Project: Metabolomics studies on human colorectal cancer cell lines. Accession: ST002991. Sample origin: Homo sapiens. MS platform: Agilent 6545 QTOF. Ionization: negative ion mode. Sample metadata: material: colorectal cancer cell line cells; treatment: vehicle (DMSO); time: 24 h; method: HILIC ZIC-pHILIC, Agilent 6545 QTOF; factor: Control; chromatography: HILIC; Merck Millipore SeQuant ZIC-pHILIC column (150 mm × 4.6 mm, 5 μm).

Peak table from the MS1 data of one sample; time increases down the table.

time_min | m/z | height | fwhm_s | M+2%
27.76 | 128.035 | 2.1e3 | 51 | -
27.79 | 344.063 | 4.3e3 | 22 | -
27.81 | 240.143 | 3.5e3 | 45 | -
27.81 | 373.082 | 3.3e3 | 168 | -
27.81 | 334.565 | 2.6e3 | 6 | -
27.82 | 362.057 | 2.4e3 | 25 | -
27.82 | 273.886 | 2.3e3 | 28 | -
27.83 | 303.544 | 3.5e3 | 75 | -
27.84 | 240.161 | 4.0e3 | 45 | -
27.84 | 337.899 | 3.0e3 | 60 | -
27.85 | 326.052 | 3.0e3 | 11 | -
27.85 | 389.915 | 2.5e3 | 12 | -
27.85 | 311.907 | 2.1e3 | 12 | -
27.88 | 336.918 | 4.8e3 | 51 | -
27.88 | 306.076 | 4.4e3 | 61 | -
27.88 | 414.876 | 3.6e3 | 48 | 28
27.89 | 304.043 | 2.3e3 | 6 | -
27.89 | 242.980 | 2.1e3 | 34 | -
27.90 | 304.046 | 2.2e3 | 51 | -
27.91 | 489.067 | 5.2e3 | 76 | -
27.91 | 156.959 | 3.5e3 | 25 | -
27.92 | 426.078 | 4.5e3 | 12 | -
27.92 | 426.101 | 2.6e3 | 9 | -
27.93 | 238.128 | 9.4e3 | 85 | -
27.94 | 198.971 | 6.2e3 | 9 | -
27.94 | 489.091 | 2.7e3 | 24 | -
27.96 | 562.883 | 9.4e3 | 10 | -
27.96 | 233.020 | 7.8e3 | 128 | -
27.96 | 326.035 | 6.0e3 | 9 | -
27.98 | 288.948 | 5.5e3 | 63 | -
27.98 | 325.047 | 3.0e3 | 43 | -
27.99 | 234.922 | 6.3e3 | 10 | -
27.99 | 234.940 | 3.6e3 | 6 | -
27.99 | 335.041 | 3.5e3 | 13 | -
28.00 | 189.031 | 6.1e3 | 69 | -
28.00 | 240.160 | 3.4e3 | 37 | -
28.00 | 293.912 | 2.8e3 | 11 | -
28.01 | 233.039 | 3.7e3 | 19 | -
28.01 | 235.007 | 2.6e3 | 43 | -
28.01 | 311.904 | 2.5e3 | 14 | -
28.02 | 412.115 | 3.9e3 | 5 | -
28.02 | 140.071 | 2.1e3 | 18 | -
28.03 | 234.926 | 6.4e3 | 18 | -
28.05 | 326.031 | 4.8e3 | 5 | -
28.06 | 78.977 | 2.5e3 | 11 | -
28.06 | 366.926 | 2.4e3 | 64 | -
28.07 | 188.092 | 3.8e3 | 57 | -
28.07 | 326.052 | 3.2e3 | 5 | -
28.10 | 807.990 | 2.7e3 | 149 | -
28.14 | 294.892 | 4.4e3 | 19 | -
28.14 | 138.937 | 3.1e3 | 18 | -
28.15 | 336.919 | 3.2e3 | 16 | -
28.18 | 262.144 | 3.0e3 | 56 | -
28.19 | 418.099 | 3.0e3 | 5 | -
28.20 | 156.959 | 5.6e3 | 13 | -
28.20 | 102.056 | 2.6e3 | 34 | -
28.23 | 485.903 | 2.2e3 | 6 | -
28.31 | 294.890 | 4.9e3 | 8 | -
28.31 | 407.925 | 2.2e3 | 8 | -
28.32 | 240.142 | 3.6e3 | 36 | -
28.32 | 294.910 | 2.6e3 | 5 | -
28.33 | 310.922 | 7.5e3 | 18 | -
28.33 | 196.921 | 2.9e3 | 26 | -
28.34 | 257.925 | 3.1e3 | 62 | -
28.36 | 412.114 | 2.2e3 | 11 | -
28.38 | 344.041 | 2.2e3 | 20 | -
28.40 | 189.031 | 4.2e3 | 19 | -
28.40 | 396.865 | 3.1e3 | 20 | -
28.41 | 312.901 | 2.9e3 | 28 | -
28.41 | 138.937 | 2.8e3 | 14 | -
28.42 | 156.960 | 5.9e3 | 6 | -
28.43 | 293.911 | 3.7e3 | 23 | -
28.43 | 169.098 | 2.8e3 | 43 | -
28.44 | 411.112 | 6.0e3 | 7 | -
28.46 | 166.070 | 2.4e3 | 74 | -
28.54 | 238.146 | 2.8e3 | 11 | -
28.55 | 326.033 | 5.2e3 | 48 | -
28.55 | 137.951 | 2.3e3 | 41 | -
28.56 | 326.050 | 2.8e3 | 14 | -
28.59 | 294.889 | 4.5e3 | 8 | -
28.59 | 312.904 | 2.9e3 | 5 | -
28.59 | 294.908 | 2.8e3 | 7 | -
28.60 | 120.052 | 5.7e3 | 9 | -
28.63 | 155.962 | 7.8e3 | 47 | -
28.63 | 138.937 | 2.9e3 | 5 | -
28.64 | 166.054 | 5.0e3 | 229 | -
28.70 | 262.145 | 2.8e3 | 7 | -
28.71 | 411.111 | 5.6e3 | 23 | -
28.71 | 418.098 | 2.9e3 | 14 | -
28.71 | 117.928 | 2.9e3 | 3 | -
28.72 | 93.034 | 8.8e3 | 4 | -
28.72 | 116.941 | 8.5e3 | 3 | -
28.72 | 441.126 | 8.1e3 | 4 | -
28.72 | 313.930 | 5.0e3 | 20 | -
28.72 | 61.989 | 4.5e3 | 5 | -
28.72 | 139.998 | 3.7e3 | 3 | -
28.72 | 99.926 | 3.6e3 | 10 | -
28.72 | 208.951 | 3.5e3 | 4 | -
28.72 | 61.999 | 2.6e3 | 3 | -
28.73 | 361.999 | 9.9e3 | 3 | -
28.73 | 208.934 | 9.5e3 | 4 | -
28.73 | 238.996 | 9.3e3 | 5 | -
28.73 | 467.138 | 9.2e3 | 5 | -
28.73 | 223.188 | 9.1e3 | 4 | -
28.73 | 267.179 | 7.8e3 | 4 | -
28.73 | 286.911 | 7.6e3 | 4 | -
28.73 | 176.911 | 7.5e3 | 4 | -
28.73 | 131.006 | 7.1e3 | 5 | -
28.73 | 436.108 | 6.9e3 | 5 | -
28.73 | 244.984 | 6.6e3 | 5 | -
28.73 | 293.195 | 6.2e3 | 9 | -
28.73 | 350.880 | 6.0e3 | 5 | -
28.73 | 192.911 | 6.0e3 | 4 | -
28.73 | 188.997 | 5.5e3 | 5 | -
28.73 | 414.123 | 5.4e3 | 5 | -
28.73 | 93.047 | 5.1e3 | 3 | -
28.73 | 156.995 | 5.1e3 | 6 | -
28.73 | 273.902 | 5.1e3 | 3 | -
28.73 | 426.078 | 4.8e3 | 7 | -
28.73 | 199.006 | 4.4e3 | 7 | -
28.73 | 178.993 | 4.4e3 | 7 | -
28.73 | 334.545 | 4.0e3 | 3 | -
28.73 | 128.997 | 3.8e3 | 5 | -
28.73 | 210.931 | 3.6e3 | 3 | -
28.73 | 192.927 | 3.5e3 | 3 | -
28.73 | 222.983 | 3.3e3 | 3 | -
28.73 | 177.895 | 3.2e3 | 3 | -
28.73 | 159.893 | 3.1e3 | 3 | -
28.73 | 380.975 | 3.0e3 | 3 | -
28.73 | 240.995 | 2.8e3 | 3 | -
28.73 | 245.004 | 2.7e3 | 8 | -
28.73 | 437.087 | 2.6e3 | 3 | -
28.73 | 225.149 | 2.4e3 | 5 | -
28.73 | 179.010 | 2.2e3 | 5 | -
28.74 | 388.891 | 9.2e3 | 5 | -
28.74 | 388.967 | 7.9e3 | 5 | -
28.74 | 181.006 | 7.1e3 | 5 | -
28.74 | 466.867 | 5.9e3 | 6 | -
28.74 | 294.982 | 5.7e3 | 5 | -
28.74 | 486.901 | 5.4e3 | 5 | -
28.74 | 438.964 | 5.2e3 | 5 | -
28.74 | 322.976 | 5.0e3 | 5 | -
28.74 | 92.996 | 4.3e3 | 5 | -
28.74 | 376.856 | 3.9e3 | 5 | -
28.74 | 228.990 | 3.2e3 | 6 | -
28.74 | 451.076 | 2.7e3 | 3 | -
28.74 | 331.000 | 2.7e3 | 8 | -
28.74 | 265.155 | 2.2e3 | 6 | -
28.76 | 655.796 | 9.3e3 | 4 | -
28.76 | 95.992 | 8.6e3 | 16 | -
28.76 | 499.865 | 8.4e3 | 4 | -
28.76 | 399.862 | 7.7e3 | 5 | -
28.76 | 77.970 | 7.4e3 | 43 | -
28.76 | 606.853 | 7.0e3 | 4 | -
28.76 | 770.793 | 6.9e3 | 4 | 51
28.76 | 594.775 | 6.9e3 | 3 | -
28.76 | 744.801 | 6.8e3 | 4 | -
28.76 | 637.785 | 6.7e3 | 4 | -
28.76 | 257.942 | 6.4e3 | 5 | -
28.76 | 432.883 | 5.7e3 | 4 | -
28.76 | 587.851 | 5.2e3 | 5 | -
28.76 | 684.821 | 4.6e3 | 3 | -
28.76 | 613.838 | 4.6e3 | 3 | -
28.76 | 318.907 | 4.5e3 | 5 | -
28.76 | 569.838 | 4.3e3 | 4 | -
28.76 | 612.787 | 4.3e3 | 3 | -
28.76 | 630.801 | 4.0e3 | 3 | -
28.76 | 275.880 | 4.0e3 | 6 | -
28.76 | 78.978 | 3.8e3 | 9 | -
28.76 | 400.861 | 3.4e3 | 4 | -
28.76 | 810.844 | 3.3e3 | 7 | -
28.76 | 77.981 | 3.2e3 | 60 | -
28.76 | 172.006 | 3.1e3 | 5 | -
28.76 | 605.848 | 3.1e3 | 3 | -
28.76 | 276.880 | 2.9e3 | 6 | -
28.76 | 454.834 | 2.8e3 | 4 | -
28.76 | 837.747 | 2.4e3 | 3 | -
28.77 | 614.837 | 9.6e3 | 4 | 27
28.77 | 648.815 | 9.2e3 | 5 | 43
28.77 | 804.772 | 8.8e3 | 5 | 47
28.77 | 560.806 | 8.6e3 | 5 | -
28.77 | 681.793 | 8.5e3 | 4 | -
28.77 | 856.754 | 7.9e3 | 4 | 42
28.77 | 760.767 | 7.6e3 | 4 | -
28.77 | 413.822 | 7.6e3 | 4 | -
28.77 | 726.795 | 7.5e3 | 5 | 41
28.77 | 234.940 | 7.4e3 | 5 | -
28.77 | 718.810 | 7.3e3 | 4 | 37
28.77 | 78.968 | 7.3e3 | 6 | -
28.77 | 214.914 | 7.1e3 | 5 | -
28.77 | 796.789 | 6.9e3 | 4 | 51
28.77 | 881.750 | 6.7e3 | 4 | -
28.77 | 551.821 | 6.7e3 | 4 | -
28.77 | 417.872 | 6.1e3 | 4 | -
28.77 | 604.813 | 6.1e3 | 5 | -
28.77 | 339.896 | 5.8e3 | 5 | -
28.77 | 491.853 | 5.7e3 | 4 | -
28.77 | 734.773 | 5.7e3 | 4 | -
28.77 | 379.907 | 5.5e3 | 7 | -
28.77 | 543.848 | 5.4e3 | 5 | -
28.77 | 516.853 | 5.2e3 | 5 | -
28.77 | 698.801 | 5.0e3 | 3 | -
28.77 | 725.796 | 5.0e3 | 4 | -
28.77 | 353.878 | 5.0e3 | 5 | -
28.77 | 874.764 | 4.9e3 | 3 | -
28.77 | 855.757 | 4.9e3 | 3 | -
28.77 | 691.820 | 4.7e3 | 4 | -
28.77 | 759.769 | 4.6e3 | 3 | -
28.77 | 751.787 | 4.5e3 | 4 | -
28.77 | 559.806 | 4.5e3 | 4 | -
28.77 | 576.820 | 4.4e3 | 3 | -
28.77 | 561.857 | 4.4e3 | 4 | -
28.77 | 960.727 | 4.4e3 | 3 | -
28.77 | 838.744 | 4.3e3 | 3 | -
28.77 | 830.763 | 4.2e3 | 4 | -
28.77 | 509.870 | 4.0e3 | 3 | -
28.77 | 848.769 | 4.0e3 | 3 | -
28.77 | 864.740 | 3.8e3 | 3 | -
28.77 | 795.788 | 3.8e3 | 3 | -
28.77 | 647.820 | 3.8e3 | 5 | -
28.77 | 822.777 | 3.7e3 | 3 | -
28.77 | 594.826 | 3.5e3 | 4 | -
28.77 | 301.931 | 3.4e3 | 22 | -
28.77 | 339.917 | 3.4e3 | 3 | -
28.77 | 379.930 | 3.3e3 | 10 | -
28.77 | 769.795 | 3.2e3 | 3 | -
28.77 | 873.764 | 3.2e3 | 3 | -
28.77 | 276.929 | 3.1e3 | 5 | -
28.77 | 438.877 | 3.1e3 | 5 | -
28.77 | 934.733 | 3.0e3 | 3 | -
28.77 | 664.780 | 2.9e3 | 3 | -
28.77 | 786.760 | 2.8e3 | 3 | -
28.77 | 680.794 | 2.6e3 | 3 | -
28.77 | 733.777 | 2.5e3 | 3 | -
28.77 | 498.844 | 2.5e3 | 3 | -
28.77 | 138.941 | 2.1e3 | 6 | -
28.78 | 372.866 | 9.5e3 | 5 | -
28.78 | 544.844 | 9.5e3 | 5 | 33
28.78 | 882.749 | 8.0e3 | 4 | 48
28.78 | 302.927 | 7.0e3 | 11 | -
28.78 | 803.775 | 6.3e3 | 4 | -
28.78 | 259.938 | 4.9e3 | 4 | -
28.78 | 665.828 | 4.2e3 | 5 | -
28.78 | 908.743 | 4.0e3 | 3 | -
28.78 | 959.727 | 3.7e3 | 3 | -
28.78 | 603.813 | 3.6e3 | 4 | -
28.78 | 717.808 | 3.4e3 | 3 | -
28.78 | 214.931 | 3.4e3 | 5 | -
28.78 | 986.721 | 3.2e3 | 3 | -
28.78 | 907.745 | 3.0e3 | 3 | -
28.78 | 260.938 | 2.7e3 | 7 | -
28.79 | 233.942 | 9.1e3 | 5 | -
28.79 | 197.957 | 7.4e3 | 11 | -
28.79 | 178.911 | 5.6e3 | 7 | -
28.79 | 100.946 | 4.3e3 | 7 | -
28.79 | 483.881 | 3.3e3 | 6 | -
28.80 | 100.934 | 7.9e3 | 6 | -
28.80 | 115.934 | 6.6e3 | 7 | -
28.80 | 434.119 | 6.2e3 | 5 | -
28.80 | 242.979 | 5.9e3 | 24 | -
28.80 | 132.923 | 5.4e3 | 7 | -
28.80 | 210.900 | 4.2e3 | 6 | -
28.80 | 302.947 | 4.1e3 | 11 | -
28.80 | 288.877 | 3.8e3 | 7 | -
28.80 | 197.975 | 3.5e3 | 23 | -
28.80 | 288.948 | 3.2e3 | 18 | -
28.80 | 248.079 | 3.0e3 | 9 | -
28.80 | 301.951 | 2.3e3 | 5 | -
28.81 | 241.964 | 5.8e3 | 24 | -
28.81 | 541.472 | 3.6e3 | 17 | -
28.82 | 344.062 | 3.7e3 | 8 | -
28.82 | 241.983 | 3.3e3 | 27 | -
28.85 | 517.877 | 2.5e3 | 6 | -
28.89 | 224.019 | 2.2e3 | 13 | -
28.91 | 276.044 | 4.9e3 | 16 | -
28.91 | 265.149 | 4.6e3 | 18 | -
28.91 | 472.944 | 4.3e3 | 22 | -
28.91 | 605.017 | 3.2e3 | 18 | -
28.91 | 183.012 | 2.9e3 | 23 | -
28.91 | 313.167 | 2.5e3 | 6 | -
28.91 | 529.041 | 2.2e3 | 14 | -
28.93 | 247.456 | 7.2e3 | 16 | -
28.93 | 79.958 | 4.5e3 | 23 | -
28.93 | 500.150 | 3.0e3 | 22 | -
28.93 | 235.007 | 2.4e3 | 11 | -
28.94 | 485.132 | 9.1e3 | 18 | -
28.94 | 339.219 | 8.1e3 | 25 | -
28.94 | 397.083 | 6.0e3 | 72 | -
28.94 | 394.997 | 4.5e3 | 6 | -
28.94 | 344.999 | 3.6e3 | 39 | -
28.94 | 326.207 | 3.3e3 | 15 | -
28.94 | 398.063 | 3.1e3 | 21 | -
28.94 | 513.188 | 3.1e3 | 5 | -
28.94 | 209.027 | 2.6e3 | 18 | -
28.94 | 327.183 | 2.5e3 | 16 | -
28.94 | 430.996 | 2.1e3 | 5 | -
28.95 | 340.202 | 4.6e3 | 23 | -
28.95 | 444.994 | 3.7e3 | 18 | -
28.95 | 471.116 | 3.0e3 | 24 | -
28.95 | 606.016 | 2.7e3 | 9 | -
28.95 | 571.024 | 2.4e3 | 15 | -
28.95 | 545.845 | 2.3e3 | 11 | -
28.96 | 499.148 | 9.2e3 | 20 | -
28.96 | 527.066 | 6.8e3 | 39 | -
28.96 | 189.032 | 4.1e3 | 21 | -
28.96 | 265.167 | 2.8e3 | 18 | -
28.96 | 276.063 | 2.8e3 | 8 | -
28.96 | 233.039 | 2.6e3 | 21 | -
28.96 | 499.953 | 2.3e3 | 15 | -
28.96 | 291.160 | 2.2e3 | 5 | -
28.96 | 577.123 | 2.1e3 | 11 | -
28.97 | 604.015 | 9.7e3 | 16 | -
28.97 | 513.163 | 5.9e3 | 20 | -
28.97 | 297.172 | 5.4e3 | 60 | -
28.97 | 288.995 | 2.2e3 | 7 | -
28.98 | 165.036 | 5.9e3 | 99 | -
28.98 | 344.061 | 5.6e3 | 39 | -
28.98 | 352.860 | 3.9e3 | 5 | -
28.98 | 111.013 | 3.4e3 | 93 | -
28.98 | 234.922 | 2.5e3 | 11 | -
28.98 | 298.156 | 2.5e3 | 17 | -
28.98 | 407.924 | 2.3e3 | 5 | -
28.98 | 502.836 | 2.3e3 | 7 | -
28.98 | 457.830 | 2.3e3 | 5 | -
28.99 | 344.040 | 9.7e3 | 47 | -
28.99 | 155.988 | 8.4e3 | 72 | -
28.99 | 137.955 | 6.2e3 | 17 | -
28.99 | 510.874 | 5.3e3 | 18 | -
28.99 | 335.036 | 4.2e3 | 5 | -
28.99 | 250.975 | 4.0e3 | 3 | -
28.99 | 109.942 | 3.8e3 | 16 | -
28.99 | 335.057 | 3.5e3 | 5 | -
28.99 | 306.075 | 3.5e3 | 26 | -
28.99 | 500.864 | 3.4e3 | 6 | -
28.99 | 184.938 | 3.3e3 | 15 | -
28.99 | 347.124 | 2.9e3 | 26 | -
28.99 | 253.528 | 2.8e3 | 13 | -
28.99 | 635.113 | 2.7e3 | 19 | -
28.99 | 669.108 | 2.5e3 | 26 | -
28.99 | 430.835 | 2.3e3 | 4 | -
28.99 | 501.146 | 2.2e3 | 10 | -
28.99 | 699.803 | 2.1e3 | 3 | -
29.00 | 436.109 | 9.3e3 | 11 | -
29.00 | 326.187 | 6.8e3 | 78 | -
29.00 | 251.049 | 4.5e3 | 47 | -
29.00 | 343.056 | 4.2e3 | 50 | -
29.00 | 380.925 | 3.6e3 | 11 | -
29.00 | 128.021 | 3.5e3 | 18 | -
29.00 | 395.890 | 3.4e3 | 10 | -
29.00 | 380.997 | 2.7e3 | 14 | -
29.00 | 260.919 | 2.6e3 | 9 | -
29.00 | 163.051 | 2.5e3 | 21 | -
29.00 | 561.860 | 2.5e3 | 11 | -
29.00 | 311.901 | 2.4e3 | 7 | -
29.00 | 362.894 | 2.4e3 | 18 | -
29.00 | 173.973 | 2.3e3 | 3 | -
29.00 | 535.075 | 2.2e3 | 9 | -
29.02 | 162.956 | 3.2e3 | 15 | -
29.03 | 121.029 | 6.1e3 | 60 | -
29.03 | 332.902 | 5.8e3 | 20 | -
29.03 | 486.134 | 3.5e3 | 16 | -
29.03 | 332.923 | 2.5e3 | 16 | -
29.03 | 199.954 | 2.4e3 | 20 | -
29.03 | 451.101 | 2.2e3 | 9 | -
29.03 | 364.914 | 2.2e3 | 11 | -
29.05 | 100.946 | 2.3e3 | 8 | -
29.06 | 352.857 | 2.5e3 | 3 | -
29.07 | 349.872 | 2.6e3 | 27 | -
29.08 | 499.173 | 3.1e3 | 7 | -
29.09 | 265.152 | 3.2e3 | 7 | -
29.09 | 360.035 | 2.2e3 | 16 | -
29.11 | 121.043 | 3.6e3 | 102 | -
29.13 | 250.979 | 4.0e3 | 14 | -
29.15 | 166.070 | 2.5e3 | 24 | -
29.16 | 433.067 | 2.1e3 | 9 | -
29.17 | 494.994 | 4.9e3 | 4 | -
29.17 | 254.021 | 3.4e3 | 8 | -
29.18 | 345.043 | 3.0e3 | 51 | -
29.18 | 472.119 | 2.2e3 | 9 | -
29.20 | 209.008 | 2.9e3 | 35 | -
29.21 | 254.001 | 3.0e3 | 8 | -
29.21 | 328.944 | 2.6e3 | 42 | -
29.21 | 239.158 | 2.3e3 | 32 | -
29.21 | 380.926 | 2.2e3 | 5 | -
29.22 | 328.924 | 5.3e3 | 54 | -
29.22 | 534.578 | 2.6e3 | 28 | -
29.24 | 293.197 | 2.2e3 | 14 | -
29.24 | 163.051 | 2.2e3 | 16 | -
29.25 | 634.100 | 2.6e3 | 18 | -
29.26 | 444.995 | 3.7e3 | 3 | -
29.26 | 433.066 | 2.6e3 | 7 | -
29.27 | 451.101 | 2.6e3 | 6 | -
29.29 | 242.980 | 3.1e3 | 62 | -
29.29 | 240.998 | 2.5e3 | 31 | -
29.29 | 543.585 | 2.2e3 | 11 | -
29.29 | 302.948 | 2.1e3 | 12 | -
29.30 | 411.112 | 2.7e3 | 8 | -
29.31 | 338.974 | 4.5e3 | 10 | -
29.31 | 144.060 | 3.7e3 | 18 | -
29.32 | 233.039 | 2.5e3 | 8 | -
